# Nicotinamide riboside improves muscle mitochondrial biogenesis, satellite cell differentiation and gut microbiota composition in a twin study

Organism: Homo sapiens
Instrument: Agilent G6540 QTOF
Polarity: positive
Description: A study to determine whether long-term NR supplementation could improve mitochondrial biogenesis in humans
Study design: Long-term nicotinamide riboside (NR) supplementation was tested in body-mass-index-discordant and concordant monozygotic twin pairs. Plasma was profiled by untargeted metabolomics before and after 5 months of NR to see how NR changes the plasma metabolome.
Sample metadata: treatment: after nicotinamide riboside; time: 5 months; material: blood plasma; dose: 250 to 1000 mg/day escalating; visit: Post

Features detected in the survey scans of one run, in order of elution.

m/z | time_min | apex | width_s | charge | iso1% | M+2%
1025.561 | 2.02 | 6.8e2 | 3 | - | - | -
408.182 | 2.02 | 6.1e2 | 7 | - | - | -
244.093 | 2.02 | 4.7e2 | 3 | - | - | -
601.218 | 2.02 | 4.3e2 | 4 | - | - | -
276.196 | 2.03 | 1.1e3 | 37 | - | - | -
381.341 | 2.03 | 6.2e2 | 8 | - | - | -
182.986 | 2.03 | 4.1e2 | 5 | - | - | -
111.091 | 2.03 | 3.9e2 | 8 | - | - | -
983.609 | 2.04 | 6.2e2 | 4 | - | - | -
172.098 | 2.04 | 5.8e2 | 11 | - | - | -
386.123 | 2.04 | 5.0e2 | 7 | - | - | -
289.292 | 2.04 | 4.7e2 | 6 | - | - | -
170.130 | 2.04 | 4.0e2 | 6 | - | - | -
90.935 | 2.05 | 6.0e2 | 10 | - | - | -
155.118 | 2.05 | 6.0e2 | 8 | - | - | -
176.144 | 2.05 | 4.3e2 | 2 | - | - | -
534.315 | 2.06 | 1.7e3 | 7 | 1 | 32 | -
710.206 | 2.06 | 5.2e2 | 58 | - | - | -
153.102 | 2.06 | 5.1e2 | 9 | - | - | -
259.105 | 2.07 | 9.7e2 | 3 | - | - | -
425.363 | 2.07 | 7.6e2 | 5 | - | - | -
142.096 | 2.07 | 7.2e2 | 18 | - | - | -
195.147 | 2.07 | 5.2e2 | 17 | - | - | -
520.277 | 2.07 | 4.0e2 | 4 | - | - | -
522.258 | 2.08 | 1.5e3 | 9 | 1 | 36 | -
134.117 | 2.08 | 7.2e2 | 5 | - | - | -
708.495 | 2.08 | 4.7e2 | 12 | - | - | -
225.125 | 2.08 | 3.8e2 | 5 | - | - | -
159.149 | 2.09 | 2.1e3 | 4 | - | - | -
248.092 | 2.09 | 1.8e3 | 4 | - | - | -
378.175 | 2.09 | 1.2e3 | 6 | 1 | 40 | -
296.162 | 2.09 | 8.0e2 | 4 | - | - | -
180.102 | 2.09 | 7.0e2 | 4 | - | - | -
301.139 | 2.09 | 6.8e2 | 4 | - | - | -
518.263 | 2.09 | 6.6e2 | 4 | - | - | -
136.076 | 2.09 | 4.9e2 | 5 | - | - | -
961.625 | 2.09 | 4.7e2 | 2 | - | - | -
981.589 | 2.09 | 4.4e2 | 4 | 1 | 82 | -
396.356 | 2.09 | 3.8e2 | 9 | - | - | -
129.066 | 2.10 | 9.4e2 | 5 | - | - | -
247.107 | 2.10 | 7.8e2 | 4 | - | - | -
300.203 | 2.10 | 5.2e2 | 18 | - | - | -
243.207 | 2.10 | 5.1e2 | 3 | - | - | -
148.043 | 2.10 | 4.8e2 | 7 | - | - | -
290.284 | 2.10 | 4.1e2 | 13 | - | - | -
147.076 | 2.11 | 7.4e2 | 5 | - | - | -
199.127 | 2.11 | 6.8e2 | 20 | - | - | -
224.128 | 2.11 | 5.5e2 | 10 | - | - | -
112.050 | 2.11 | 5.3e2 | 4 | - | - | -
268.135 | 2.11 | 4.3e2 | 2 | - | - | -
391.341 | 2.12 | 6.9e2 | 7 | - | - | -
109.076 | 2.12 | 6.3e2 | 4 | - | - | -
126.066 | 2.13 | 1.1e3 | 4 | - | - | -
212.144 | 2.13 | 1.0e3 | 9 | - | - | -
251.154 | 2.13 | 5.4e2 | 13 | - | - | -
185.164 | 2.13 | 4.8e2 | 15 | - | - | -
145.076 | 2.13 | 4.7e2 | 7 | - | - | -
214.180 | 2.13 | 4.7e2 | 18 | - | - | -
170.129 | 2.13 | 4.4e2 | 6 | - | - | -
428.337 | 2.14 | 1.0e3 | 21 | - | - | -
146.117 | 2.14 | 8.4e2 | 5 | - | - | -
168.123 | 2.14 | 6.9e2 | 29 | - | - | -
203.064 | 2.14 | 5.9e2 | 22 | - | - | -
181.133 | 2.14 | 5.5e2 | 17 | - | - | -
484.393 | 2.14 | 4.1e2 | 5 | - | - | -
166.074 | 2.15 | 5.5e2 | 4 | - | - | -
979.577 | 2.15 | 5.4e2 | 7 | - | - | -
199.131 | 2.15 | 4.9e2 | 5 | - | - | -
136.051 | 2.15 | 4.2e2 | 8 | - | - | -
384.348 | 2.16 | 1.5e3 | 24 | - | - | -
977.562 | 2.16 | 1.4e3 | 2 | 1 | 46 | -
516.248 | 2.16 | 1.1e3 | 4 | - | - | -
357.689 | 2.16 | 8.6e2 | 3 | - | - | -
538.537 | 2.16 | 6.6e2 | 15 | - | - | -
567.182 | 2.16 | 5.7e2 | 6 | - | - | -
468.311 | 2.16 | 5.0e2 | 4 | - | - | -
544.339 | 2.16 | 4.8e2 | 13 | - | - | -
337.276 | 2.17 | 8.1e2 | 3 | - | - | -
460.284 | 2.17 | 5.3e2 | 3 | - | - | -
759.570 | 2.17 | 5.2e2 | 12 | - | - | -
156.113 | 2.17 | 5.1e2 | 28 | - | - | -
330.099 | 2.17 | 4.7e2 | 7 | - | - | -
59.061 | 2.17 | 4.6e2 | 13 | - | - | -
999.542 | 2.17 | 4.5e2 | 3 | 1 | 53 | -
498.319 | 2.17 | 4.4e2 | 2 | - | - | -
440.388 | 2.17 | 4.1e2 | 7 | - | - | -
312.155 | 2.18 | 8.0e2 | 8 | - | - | -
541.449 | 2.18 | 5.9e2 | 50 | - | - | -
245.187 | 2.19 | 1.8e3 | 5 | - | - | -
697.336 | 2.19 | 1.0e3 | 5 | 1 | 59 | -
931.575 | 2.19 | 6.8e2 | 4 | - | - | -
391.285 | 2.19 | 5.9e2 | 34 | - | - | -
243.206 | 2.19 | 4.4e2 | 4 | - | - | -
354.341 | 2.19 | 3.8e2 | 7 | - | - | -
210.159 | 2.20 | 5.3e2 | 7 | - | - | -
410.347 | 2.20 | 4.6e2 | 15 | - | - | -
230.138 | 2.20 | 4.1e2 | 4 | - | - | -
242.222 | 2.21 | 6.9e2 | 23 | - | - | -
229.199 | 2.21 | 5.6e2 | 10 | - | - | -
336.314 | 2.22 | 1.1e3 | 20 | - | - | -
498.257 | 2.22 | 1.0e3 | 5 | - | - | -
425.367 | 2.22 | 8.6e2 | 12 | - | - | -
119.088 | 2.22 | 6.3e2 | 5 | - | - | -
492.248 | 2.22 | 5.6e2 | 4 | - | - | -
222.112 | 2.22 | 4.0e2 | 10 | - | - | -
526.296 | 2.22 | 3.8e2 | 5 | - | - | -
498.414 | 2.22 | 3.7e2 | 6 | - | - | -
141.102 | 2.22 | 3.7e2 | 5 | - | - | -
318.181 | 2.23 | 1.0e3 | 5 | - | - | -
117.102 | 2.23 | 4.8e2 | 6 | - | - | -
334.137 | 2.23 | 4.4e2 | 9 | - | - | -
528.437 | 2.24 | 4.1e2 | 4 | - | - | -
208.170 | 2.24 | 3.9e2 | 5 | - | - | -
223.217 | 2.24 | 3.8e2 | 17 | - | - | -
226.180 | 2.25 | 1.1e3 | 21 | - | - | -
440.374 | 2.25 | 3.9e2 | 9 | - | - | -
288.291 | 2.26 | 1.7e3 | 4 | 1 | 22 | -
474.259 | 2.26 | 1.0e3 | 4 | - | - | -
200.138 | 2.26 | 8.6e2 | 5 | - | - | -
159.065 | 2.26 | 4.3e2 | 4 | - | - | -
131.162 | 2.26 | 4.0e2 | 32 | - | - | -
299.139 | 2.26 | 3.7e2 | 5 | - | - | -
271.092 | 2.27 | 1.6e3 | 4 | - | - | -
452.277 | 2.27 | 1.6e3 | 5 | 1 | 30 | -
257.224 | 2.27 | 6.3e2 | 9 | - | - | -
680.339 | 2.27 | 6.2e2 | 4 | 1 | 56 | -
337.316 | 2.27 | 4.8e2 | 7 | - | - | -
280.238 | 2.27 | 3.6e2 | 5 | - | - | -
193.143 | 2.28 | 6.0e2 | 13 | - | - | -
688.520 | 2.28 | 5.3e2 | 16 | - | - | -
658.354 | 2.28 | 4.8e2 | 7 | - | - | -
209.164 | 2.28 | 3.9e2 | 7 | - | - | -
309.299 | 2.29 | 5.6e2 | 16 | - | - | -
672.525 | 2.29 | 5.2e2 | 53 | - | - | -
244.263 | 2.29 | 4.3e2 | 11 | - | - | -
111.091 | 2.29 | 4.2e2 | 13 | - | - | -
212.146 | 2.30 | 1.0e3 | 5 | - | - | -
296.149 | 2.30 | 8.0e2 | 4 | - | - | -
659.514 | 2.30 | 5.4e2 | 12 | - | - | -
467.299 | 2.30 | 4.1e2 | 5 | - | - | -
665.457 | 2.30 | 3.7e2 | 7 | - | - | -
364.307 | 2.31 | 4.7e2 | 9 | - | - | -
571.456 | 2.32 | 6.6e2 | 5 | - | - | -
256.262 | 2.32 | 4.0e2 | 5 | - | - | -
126.110 | 2.32 | 3.7e2 | 2 | - | - | -
116.081 | 2.33 | 5.6e2 | 4 | - | - | -
585.476 | 2.33 | 4.6e2 | 35 | - | - | -
59.060 | 2.33 | 3.9e2 | 5 | - | - | -
466.298 | 2.34 | 1.6e3 | 4 | - | - | -
391.342 | 2.34 | 6.7e2 | 34 | - | - | -
181.134 | 2.34 | 6.5e2 | 7 | - | - | -
147.982 | 2.34 | 4.5e2 | 18 | - | - | -
498.406 | 2.34 | 3.9e2 | 6 | - | - | -
243.207 | 2.35 | 7.0e2 | 10 | - | - | -
251.154 | 2.35 | 5.8e2 | 6 | - | - | -
155.117 | 2.35 | 5.5e2 | 13 | - | - | -
498.400 | 2.35 | 4.6e2 | 6 | - | - | -
250.144 | 2.36 | 7.9e2 | 3 | - | - | -
628.500 | 2.36 | 7.1e2 | 23 | - | - | -
195.148 | 2.36 | 5.6e2 | 15 | - | - | -
174.124 | 2.36 | 5.5e2 | 9 | - | - | -
408.331 | 2.36 | 4.3e2 | 7 | - | - | -
469.392 | 2.37 | 1.1e3 | 22 | - | - | -
675.676 | 2.37 | 4.2e2 | 54 | - | - | -
256.174 | 2.37 | 4.1e2 | 20 | - | - | -
227.213 | 2.37 | 4.0e2 | 12 | - | - | -
521.272 | 2.37 | 4.0e2 | 4 | - | - | -
227.155 | 2.38 | 6.8e2 | 6 | - | - | -
227.174 | 2.39 | 1.5e3 | 21 | - | - | -
300.203 | 2.39 | 5.7e2 | 13 | - | - | -
111.091 | 2.40 | 5.5e2 | 6 | - | - | -
153.138 | 2.40 | 4.0e2 | 9 | - | - | -
409.371 | 2.42 | 8.6e2 | 15 | - | - | -
156.104 | 2.42 | 7.1e2 | 3 | - | - | -
251.185 | 2.42 | 5.8e2 | 35 | - | - | -
311.312 | 2.43 | 1.3e3 | 8 | - | - | -
222.112 | 2.43 | 5.6e2 | 37 | - | - | -
394.318 | 2.43 | 4.9e2 | 4 | - | - | -
385.350 | 2.43 | 4.6e2 | 23 | - | - | -
537.535 | 2.44 | 1.1e3 | 105 | - | - | -
363.310 | 2.44 | 8.0e2 | 13 | - | - | -
523.285 | 2.44 | 5.2e2 | 6 | - | - | -
251.152 | 2.44 | 4.9e2 | 3 | - | - | -
250.180 | 2.44 | 3.8e2 | 5 | - | - | -
760.581 | 2.45 | 6.2e2 | 36 | 1 | 58 | -
213.198 | 2.45 | 5.2e2 | 17 | - | - | -
396.356 | 2.45 | 3.7e2 | 10 | - | - | -
146.118 | 2.46 | 9.0e2 | 6 | - | - | -
214.178 | 2.46 | 8.8e2 | 4 | - | - | -
326.146 | 2.46 | 7.4e2 | 4 | 1 | 31 | -
304.131 | 2.46 | 5.5e2 | 2 | - | - | -
396.349 | 2.46 | 3.7e2 | 6 | - | - | -
209.166 | 2.47 | 5.3e2 | 4 | - | - | -
276.194 | 2.48 | 7.0e2 | 5 | - | - | -
372.275 | 2.48 | 5.5e2 | 10 | - | - | -
287.102 | 2.48 | 5.0e2 | 10 | - | - | -
308.295 | 2.49 | 1.6e3 | 107 | - | - | -
319.284 | 2.49 | 5.6e2 | 4 | - | - | -
288.229 | 2.49 | 5.4e2 | 9 | - | - | -
139.050 | 2.49 | 5.3e2 | 18 | - | - | -
